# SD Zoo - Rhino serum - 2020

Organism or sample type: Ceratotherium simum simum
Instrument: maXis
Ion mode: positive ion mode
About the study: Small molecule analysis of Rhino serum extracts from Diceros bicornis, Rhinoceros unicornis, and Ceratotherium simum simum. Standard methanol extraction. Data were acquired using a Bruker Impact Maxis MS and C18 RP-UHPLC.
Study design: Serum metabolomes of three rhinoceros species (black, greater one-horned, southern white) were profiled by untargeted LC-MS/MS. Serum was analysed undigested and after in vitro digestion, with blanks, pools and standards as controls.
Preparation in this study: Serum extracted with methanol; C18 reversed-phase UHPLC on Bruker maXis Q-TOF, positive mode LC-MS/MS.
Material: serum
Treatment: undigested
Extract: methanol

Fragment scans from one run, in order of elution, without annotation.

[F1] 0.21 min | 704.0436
Product m/z	abundance
602.0212	8
644.0105	100
645.0168	13
685.9810	5

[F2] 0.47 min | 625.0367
Product m/z	abundance
477.9900	5
540.0056	11
558.0172	4
622.0291	100
623.0319	18

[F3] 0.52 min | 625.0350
Product m/z	abundance
477.9884	4
540.0057	12
558.0171	4
622.0291	100
623.0327	18

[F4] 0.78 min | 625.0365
Product m/z	abundance
477.9897	4
540.0062	12
558.0153	4
622.0294	100
623.0323	19

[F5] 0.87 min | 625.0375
Product m/z	abundance
393.9694	3
477.9901	5
540.0065	12
558.0178	4
622.0288	100
623.0323	19

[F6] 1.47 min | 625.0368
Product m/z	abundance
477.9890	5
540.0060	12
558.0167	4
622.0287	100
623.0314	19

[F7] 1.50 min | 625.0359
Product m/z	abundance
477.9893	5
540.0063	12
558.0170	4
622.0288	100
623.0320	18

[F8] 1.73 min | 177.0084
Product m/z	abundance
77.0397	16
78.9971	5
95.0494	12
105.0335	100
167.0199	4
174.9751	8

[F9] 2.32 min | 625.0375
Product m/z	abundance
477.9899	5
540.0067	13
558.0183	4
622.0294	100
623.0325	19

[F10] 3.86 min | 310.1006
Product m/z	abundance
92.0492	5
107.0747	4
108.0448	10
128.0519	9
132.0687	6
133.0771	5
146.0602	44
147.0624	11
156.0101	7
156.0755	27
164.0427	8
165.0475	100
166.0516	20
310.1035	17

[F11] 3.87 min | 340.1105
Product m/z	abundance
132.0803	100
133.0822	14
134.9976	4
163.0313	7
164.0410	21
165.0496	8
177.0773	16
178.9988	4
227.0465	4
294.0885	10
340.1126	26

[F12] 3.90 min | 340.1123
Product m/z	abundance
130.0626	5
132.0806	100
133.0827	16
163.0307	7
164.0406	23
165.0471	13
175.0391	4
177.0785	18
259.1065	3
294.0914	12
340.1104	22
